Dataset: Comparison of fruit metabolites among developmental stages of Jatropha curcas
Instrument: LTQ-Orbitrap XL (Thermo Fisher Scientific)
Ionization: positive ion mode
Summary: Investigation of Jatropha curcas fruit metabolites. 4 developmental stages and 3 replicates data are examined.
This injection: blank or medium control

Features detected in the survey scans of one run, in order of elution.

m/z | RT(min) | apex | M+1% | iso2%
158.003 | 12.91 | 1.0e6 | - | -
176.032 | 12.91 | 1.8e5 | - | -
177.034 | 12.95 | 2.5e5 | - | -
102.091 | 13.17 | 2.4e6 | - | -
177.034 | 13.46 | 2.8e5 | - | -
177.034 | 13.55 | 3.0e5 | - | -
157.086 | 13.62 | 1.0e5 | - | -
158.003 | 13.81 | 1.4e6 | - | -
121.122 | 13.84 | 6.1e5 | - | -
102.091 | 13.87 | 2.3e6 | - | -
218.060 | 13.87 | 1.1e5 | - | -
177.034 | 13.91 | 2.9e5 | - | -
102.091 | 14.03 | 2.2e6 | - | -
102.091 | 14.16 | 2.0e6 | - | -
121.122 | 14.23 | 5.6e5 | - | -
121.086 | 14.26 | 3.0e5 | 12 | -
138.112 | 14.32 | 1.5e5 | - | -
166.144 | 14.32 | 1.1e5 | - | -
177.034 | 14.35 | 3.0e5 | - | -
102.091 | 14.39 | 2.1e6 | - | -
158.003 | 14.45 | 1.4e6 | - | -
102.091 | 14.52 | 2.2e6 | - | -
158.003 | 14.55 | 1.5e6 | - | -
171.149 | 14.55 | 3.9e5 | - | -
177.034 | 14.61 | 3.0e5 | - | -
102.091 | 14.64 | 2.2e6 | - | -
185.117 | 14.64 | 1.5e5 | - | -
102.091 | 14.84 | 2.2e6 | - | -
240.180 | 14.87 | 3.6e5 | 11 | -
195.123 | 14.90 | 4.3e5 | 12 | -
177.034 | 14.90 | 2.8e5 | 8 | -
212.149 | 14.90 | 1.0e5 | - | -
102.091 | 15.10 | 1.8e6 | - | -
158.003 | 15.13 | 1.4e6 | - | -
130.008 | 15.19 | 1.8e5 | - | -
102.091 | 15.26 | 2.2e6 | - | -
158.003 | 15.29 | 1.5e6 | - | -
158.003 | 15.54 | 1.5e6 | - | -
121.122 | 15.74 | 3.8e5 | - | -
102.091 | 16.03 | 1.9e6 | - | -
